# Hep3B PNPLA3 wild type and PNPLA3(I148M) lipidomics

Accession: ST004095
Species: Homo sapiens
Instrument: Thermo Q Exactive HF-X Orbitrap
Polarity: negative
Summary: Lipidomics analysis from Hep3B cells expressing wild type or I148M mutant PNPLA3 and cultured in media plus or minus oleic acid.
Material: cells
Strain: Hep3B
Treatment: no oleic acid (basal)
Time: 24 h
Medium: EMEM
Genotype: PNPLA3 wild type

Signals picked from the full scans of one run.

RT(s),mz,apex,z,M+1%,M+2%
926,840.6579,2.2e5,1,49,-
926,681.5793,1.9e5,1,42,-
926,654.5601,1.6e5,-,-,-
926,212.9104,1.4e5,-,-,-
926,618.5828,1.0e5,1,50,-
926,910.6544,9.3e4,-,-,-
926,944.7049,6.8e4,1,80,-
926,1045.8604,4.2e4,-,-,-
926,1017.8370,3.9e4,1,57,-
927,678.6039,2.0e5,1,50,-
927,868.6050,1.1e5,-,-,-
927,908.6429,9.6e4,1,53,-
927,1399.8034,6.9e4,1,73,-
927,848.6267,6.1e4,-,-,-
927,1437.8441,5.8e4,1,68,-
928,221.8784,6.1e4,-,-,-
928,757.6239,4.8e4,-,-,-
928,1396.3447,4.8e4,1,87,73
928,238.9319,4.3e4,-,-,-
929,622.5781,2.5e5,1,44,-
929,690.5657,2.5e5,1,40,12
929,1182.7725,6.5e4,1,71,-
929,919.6285,5.1e4,1,61,-
929,1463.3349,5.1e4,1,116,-
931,655.5634,3.1e5,1,49,14
931,592.5673,1.6e5,1,44,-
931,730.5761,9.4e4,1,55,-
931,869.6105,5.4e4,-,-,-
931,1402.8843,4.6e4,-,-,-
931,820.6540,4.2e4,-,-,-
931,823.6072,4.0e4,-,-,-
932,628.5441,3.0e5,1,41,37
932,752.5503,7.3e4,1,51,-
933,271.0160,2.5e5,-,-,-
935,647.4659,8.0e4,-,-,-
935,979.6361,5.2e4,1,66,-
936,872.6190,1.9e5,1,64,-
936,1192.7942,9.1e4,1,81,-
936,359.0708,4.5e4,-,-,-
936,498.1532,4.4e4,-,-,-
937,769.6240,2.7e5,1,54,-
937,893.6478,1.0e5,1,33,-
937,866.6291,8.9e4,1,71,-
937,1163.7513,8.9e4,-,-,-
938,911.6489,1.9e5,-,-,-
938,1154.7766,1.4e5,1,68,-
938,890.6940,1.1e5,1,67,-
938,776.6408,7.6e4,-,-,-
938,828.6577,7.4e4,-,-,-
938,703.5903,7.2e4,-,-,-
938,827.5983,5.2e4,-,-,-
938,430.0690,4.7e4,-,-,-
939,871.6627,1.7e5,1,60,-
939,810.6019,1.3e5,-,-,-
939,295.2277,4.3e4,-,-,-
939,303.9133,3.9e4,-,-,-
939,720.5761,2.4e5,1,54,-
939,764.6032,1.9e5,1,66,-
939,696.6150,1.6e5,1,35,-
939,715.6282,1.3e5,-,-,-
939,990.6464,1.2e5,1,43,-
939,649.5134,1.2e5,-,-,-
939,202.9391,6.8e4,-,-,-
939,984.6295,4.3e4,-,-,-
940,652.5892,2.4e5,1,42,-
940,592.5667,1.8e5,-,-,-
940,1667.3479,6.1e4,1,82,-
940,1164.7539,5.9e4,-,-,-
940,297.1619,5.1e4,-,-,-
941,848.6513,1.1e5,-,-,-
941,1191.5951,7.7e4,-,-,-
941,893.6951,5.2e4,-,-,-
941,538.5286,3.9e4,-,-,-
942,693.6518,2.2e5,1,64,-
942,761.6388,2.1e5,1,57,-
942,861.6873,2.1e5,-,-,-
942,769.5713,2.0e5,-,-,-
942,677.5448,1.9e5,1,40,-
942,811.5812,1.6e5,1,49,-
942,481.3321,1.3e5,-,-,-
942,865.0404,8.0e4,-,-,-
942,1075.8845,7.8e4,1,70,-
942,1007.8980,7.0e4,-,-,-
942,754.5771,6.9e4,-,-,-
942,485.4198,5.2e4,-,-,-
942,791.6118,5.1e4,-,-,-
942,629.4424,4.9e4,-,-,-
942,917.6348,4.7e4,-,-,-
942,983.6209,4.0e4,-,-,-
943,1061.6374,2.9e5,-,-,-
943,777.6351,2.8e5,1,51,-
943,796.5870,1.7e5,-,-,-
943,783.6131,1.1e5,-,-,-
943,780.5920,8.5e4,-,-,-
943,915.6346,8.1e4,-,-,-
943,744.5963,6.2e4,-,-,-
943,909.6403,5.3e4,-,-,-
943,567.5365,4.9e4,-,-,-
943,474.2860,4.8e4,-,-,-
944,1055.6197,1.8e5,-,-,-
944,971.6564,1.2e5,1,76,52
944,1009.6246,1.2e5,1,64,-
944,1738.3366,1.2e5,1,93,-
944,581.5268,1.0e5,-,-,-
944,943.7108,7.9e4,1,57,-
944,239.0922,6.6e4,-,-,-
944,1806.3236,6.5e4,1,106,-
944,611.5623,5.8e4,-,-,-
944,748.6191,5.5e4,-,-,-
944,214.6698,5.1e4,-,-,-
944,841.6251,4.6e4,1,85,-
944,1057.6291,4.6e4,-,-,-
944,773.6402,4.2e4,-,-,-
945,1095.8536,2.9e5,1,76,30
945,792.6133,1.8e5,-,-,-
945,1129.6241,1.5e5,-,-,-
945,214.3778,1.2e5,-,-,-
945,1123.6078,1.2e5,1,82,-
945,849.6472,1.0e5,-,-,-
945,909.6895,1.0e5,1,52,-
945,857.2272,9.7e4,-,-,-
945,1197.6110,9.6e4,-,-,-
945,236.1051,8.4e4,-,-,-
945,983.8408,8.1e4,-,-,-
945,866.5890,7.4e4,-,-,-
945,214.4188,7.3e4,-,-,-
945,829.5917,7.0e4,-,-,-
945,214.4244,4.8e4,-,-,-
945,257.1757,4.0e4,-,-,-
946,987.6336,3.6e5,1,59,-
946,1670.3519,2.6e5,1,106,55
946,709.6466,2.4e5,1,56,-
946,1062.6405,1.9e5,1,38,-
946,847.6490,1.7e5,-,-,-
946,941.6375,1.3e5,1,82,-
946,1039.6445,7.1e4,-,-,-
946,1107.6314,5.6e4,-,-,-
946,658.4776,5.0e4,-,-,-
946,214.6750,4.6e4,-,-,-
946,840.5737,2.1e5,1,47,21
946,1056.6250,1.1e5,-,-,-
946,1051.8270,8.6e4,1,64,-
946,313.2383,6.7e4,-,-,-
946,243.1601,5.3e4,-,-,-
946,1008.9012,4.8e4,-,-,-
947,870.6672,1.8e5,-,-,-
947,737.5790,7.6e4,-,-,-
947,1192.5979,5.9e4,-,-,-
947,977.6766,5.8e4,-,-,-
947,757.6478,5.1e4,1,68,-
947,581.1369,4.2e4,-,-,-
948,874.6676,1.5e5,1,64,-
948,731.6217,1.4e5,-,-,-
948,1130.6298,1.1e5,-,-,-
948,1077.6104,5.5e4,-,-,-
948,824.6610,5.4e4,-,-,-
948,681.6133,5.2e4,-,-,-
948,229.1079,5.0e4,-,-,-
949,681.5790,3.4e5,1,42,-
949,691.5680,1.7e5,1,59,-
949,738.5868,1.5e5,1,57,-
949,1399.8672,1.5e5,1,78,50
949,1234.7644,1.4e5,1,70,-
949,670.5993,1.3e5,1,54,-
949,778.5623,1.3e5,1,67,-
949,473.2822,1.2e5,-,-,-
949,367.2642,1.2e5,-,-,-
949,750.6259,8.7e4,-,-,-
949,1353.8602,7.1e4,1,106,-
949,294.1793,7.0e4,-,-,-
949,1120.7747,6.3e4,-,-,-
949,227.0922,6.2e4,-,-,-
949,1259.5826,5.8e4,-,-,-
949,727.5995,5.2e4,1,74,-
949,1198.6174,3.9e4,-,-,-
950,654.5600,3.4e5,1,49,34
950,1409.8876,1.3e5,1,79,-
950,482.3359,6.4e4,-,-,-
950,850.4023,6.3e4,-,-,-
950,943.6434,6.0e4,-,-,-
950,302.8302,6.0e4,-,-,-
950,1164.7526,4.4e4,-,-,-
951,818.6280,3.1e5,1,43,36
951,746.5709,3.0e5,1,50,-
951,1189.7655,1.2e5,1,50,-
951,743.5958,1.2e5,1,46,-
951,964.6310,1.0e5,1,63,-
951,1642.3394,7.1e4,-,-,-
951,771.5760,5.6e4,-,-,-
951,1265.8437,4.5e4,-,-,-
951,760.5128,4.3e4,-,-,-
951,362.9412,4.2e4,-,-,-
952,845.6480,1.6e5,-,-,-
952,1222.8036,1.4e5,1,58,-
952,1198.8047,1.3e5,1,71,-
952,678.6044,5.4e4,-,-,-
952,513.4516,5.4e4,-,-,-
952,582.5303,4.4e4,-,-,-
952,744.5544,4.3e4,-,-,-
952,716.6183,4.2e4,-,-,-
953,426.4032,3.9e4,-,-,-
954,916.6022,1.0e5,1,57,-
954,311.2228,4.4e4,-,-,-
955,215.0921,5.0e4,-,-,-
955,870.6223,6.3e4,1,75,-
956,795.6355,1.3e5,-,-,-
956,773.6428,1.0e5,-,-,-
956,1644.3369,9.4e4,1,99,51
956,795.5887,7.6e4,-,-,-
956,1030.6084,6.9e4,-,-,-
956,462.3223,6.1e4,-,-,-
956,954.6423,4.4e4,-,-,-
957,868.6445,1.8e5,-,-,-
957,832.5945,8.4e4,-,-,-
957,845.6688,6.0e4,-,-,-
957,314.1122,5.2e4,-,-,-
957,823.6313,4.8e4,-,-,-
957,713.5374,4.7e4,-,-,-
957,838.6915,4.7e4,-,-,-
957,829.5907,4.6e4,-,-,-
957,372.9014,4.3e4,-,-,-
957,831.6095,3.9e4,-,-,-
958,821.6309,1.1e5,-,-,-
958,831.7529,1.0e5,-,-,-
958,962.6197,9.7e4,-,-,-
958,1618.3171,5.9e4,-,-,-
958,983.6123,5.7e4,-,-,-
959,968.6381,2.2e5,1,30,-
959,1035.6228,1.6e5,-,-,-
959,884.6923,1.4e5,1,40,-
959,1029.6055,9.7e4,-,-,-
959,874.6281,9.6e4,1,50,-
959,894.6599,9.5e4,-,-,-
959,1171.5967,6.4e4,-,-,-
959,946.6427,5.0e4,-,-,-
959,917.6959,4.5e4,-,-,-
959,834.5288,4.3e4,-,-,-
960,708.5766,1.3e5,1,40,-
960,640.5886,1.3e5,1,47,-
960,241.9960,1.0e5,-,-,-
960,869.6465,9.1e4,-,-,-
960,1103.6095,7.8e4,1,63,-
960,831.2225,5.6e4,3,147,-
960,1008.9001,5.4e4,-,-,-
960,863.6464,5.2e4,-,-,-
960,826.6342,4.5e4,-,-,-
960,783.6146,4.5e4,-,-,-
961,778.6181,2.7e5,1,54,-
961,961.6190,1.3e5,-,-,-
961,918.6225,1.3e5,1,65,-
961,539.5046,6.6e4,-,-,-
961,1278.8478,5.1e4,-,-,-
961,822.6375,5.0e4,-,-,-
961,856.6074,5.0e4,-,-,-
961,242.9944,4.8e4,-,-,-
961,831.2031,3.9e4,-,-,-
962,967.6350,3.5e5,-,-,-
962,710.6271,1.8e5,-,-,-
962,895.6632,7.2e4,-,-,-
962,945.6399,7.2e4,-,-,-
962,1619.3210,6.2e4,-,-,-
962,1051.5983,4.5e4,-,-,-
963,706.5799,2.3e5,-,-,-
963,883.6916,2.1e5,-,-,-
963,831.7321,1.1e5,-,-,-
963,928.6258,8.2e4,-,-,-
963,848.6520,6.7e4,-,-,-
963,1097.5923,5.7e4,1,80,-
963,807.5955,4.6e4,-,-,-
964,831.6955,1.8e5,-,-,-
964,760.6069,6.9e4,-,-,-
964,774.6440,5.3e4,-,-,-
964,916.6337,4.7e4,-,-,-
964,824.7130,3.9e4,-,-,-
964,695.5951,2.2e5,1,40,-
964,1337.8668,1.3e5,1,73,-
964,1036.6269,1.0e5,-,-,-
964,214.3803,8.0e4,-,-,-
964,1277.8453,7.9e4,-,-,-
964,836.6289,7.8e4,-,-,-
965,1451.8601,2.6e5,1,77,32
965,632.5988,2.1e5,1,40,-
965,668.5760,2.0e5,1,57,29
965,1004.7255,1.6e5,1,45,-
965,936.6711,1.3e5,-,-,-
965,1538.3502,8.7e4,1,117,68
965,407.1687,8.0e4,-,-,-
965,652.5888,4.1e4,-,-,-
965,1373.8429,3.9e4,-,-,-
966,792.5854,1.3e5,1,42,-
966,657.4746,8.9e4,-,-,-
966,707.5829,6.1e4,-,-,-
966,1470.3639,5.6e4,1,116,89
967,890.5886,2.9e5,1,56,-
967,776.6022,2.6e5,1,31,-
967,708.6149,1.9e5,1,48,-
967,862.6445,1.7e5,-,-,-
967,808.6664,1.2e5,1,51,-
967,958.5754,9.6e4,-,-,-
967,662.6088,8.1e4,-,-,-
967,1150.7827,6.9e4,1,59,-
967,710.6513,6.3e4,-,-,-
967,889.6180,5.5e4,-,-,-
967,841.6274,4.9e4,-,-,-
967,1076.8879,4.7e4,-,-,-
967,952.5601,4.0e4,-,-,-
967,892.6442,4.0e4,-,-,-
968,1264.7756,9.9e4,1,71,-
968,769.6233,7.1e4,-,-,-
968,929.6296,5.6e4,-,-,-
968,1013.6276,4.4e4,-,-,-
969,214.3763,8.8e4,-,-,-
969,796.6331,4.5e4,-,-,-
971,1206.8097,3.6e5,1,68,35
971,764.6031,2.5e5,1,54,-
971,752.6023,1.2e5,-,-,-
971,684.6152,8.9e4,-,-,-
971,1510.9351,7.1e4,1,80,-
971,902.6096,4.0e4,-,-,-
973,696.6153,1.3e5,1,58,-
973,937.6752,8.3e4,-,-,-
973,778.6386,8.3e4,-,-,-
973,803.6288,4.0e4,-,-,-
973,1307.8566,1.6e5,1,80,-
974,650.5175,4.3e4,-,-,-
976,868.6883,2.4e5,1,57,20
976,640.5892,8.0e4,-,-,-
976,708.5767,7.5e4,1,39,-
977,704.6206,3.3e5,1,45,13
977,772.6068,2.8e5,1,58,-
977,830.6749,1.8e5,-,-,-
977,987.6339,1.2e5,-,-,-
977,642.5603,1.1e5,1,40,26
977,669.5794,8.2e4,1,43,-
977,606.5832,8.2e4,-,-,-
977,530.3098,4.5e4,-,-,-
977,1056.6254,4.2e4,1,64,-
978,1062.6413,8.5e4,1,51,-
978,971.6562,4.6e4,-,-,-
979,797.6554,3.7e5,1,46,23
979,894.6201,1.4e5,1,58,-
979,778.6192,1.0e5,1,45,-
979,710.6284,8.6e4,1,57,-
980,734.5929,9.1e4,-,-,-
980,874.6647,6.2e4,1,63,-
980,359.0708,4.8e4,-,-,-
980,634.5777,4.7e4,-,-,-
981,993.6505,2.9e5,1,60,28
981,1061.6374,1.3e5,-,-,-
981,857.5782,6.4e4,-,-,-
981,920.6374,4.6e4,1,60,-
981,866.5901,4.5e4,-,-,-
981,1191.5949,4.4e4,-,-,-
981,844.6079,3.2e5,1,52,19
981,1034.7371,2.1e5,1,63,29
981,1129.6245,7.5e4,1,60,-
981,666.6042,5.8e4,1,57,-
981,1123.6081,5.1e4,-,-,-
981,1197.6125,4.4e4,-,-,-
981,1009.6246,4.0e4,-,-,-
982,983.8412,1.3e5,1,72,21
982,1051.8264,1.3e5,1,69,23
982,1055.6211,6.9e4,-,-,-
982,941.6370,5.1e4,1,84,-
982,829.6442,3.9e4,-,-,-
983,1221.8206,7.7e4,1,74,-
983,850.6346,6.0e4,-,-,-
984,812.6188,7.5e4,-,-,-
984,1197.7841,5.9e4,1,98,-
984,482.3360,4.7e4,-,-,-
985,1134.7863,2.2e5,1,69,31
985,1316.7681,1.6e5,1,74,29
985,1170.7647,1.3e5,1,62,57
985,831.6127,1.0e5,-,-,-
985,1384.7546,6.0e4,1,80,-
985,1310.7510,3.9e4,-,-,-
986,710.6506,7.4e4,-,-,-
986,1044.7559,5.4e4,-,-,-
986,1264.7512,5.3e4,1,74,-
986,1494.9407,5.0e4,1,95,-
988,760.6082,3.6e5,1,55,-
989,796.6685,1.2e5,-,-,-
989,939.6798,6.3e4,-,-,-
989,753.5312,5.1e4,-,-,-
989,214.3758,4.8e4,-,-,-
989,978.6463,4.8e4,-,-,-
990,632.5985,1.2e5,1,44,-
990,668.5763,1.2e5,-,-,-
990,695.5957,1.1e5,1,45,-
990,942.6889,6.4e4,-,-,-
990,685.5438,6.3e4,-,-,-
990,249.0335,4.2e4,-,-,-
990,898.6994,1.5e5,1,70,22
990,248.9450,5.5e4,-,-,-
990,239.1287,4.4e4,-,-,-
990,670.5743,4.2e4,-,-,-
990,828.6949,4.0e4,-,-,-
990,711.5600,3.9e4,-,-,-
991,1291.8613,2.3e5,1,64,28
992,835.6820,1.0e5,1,22,-
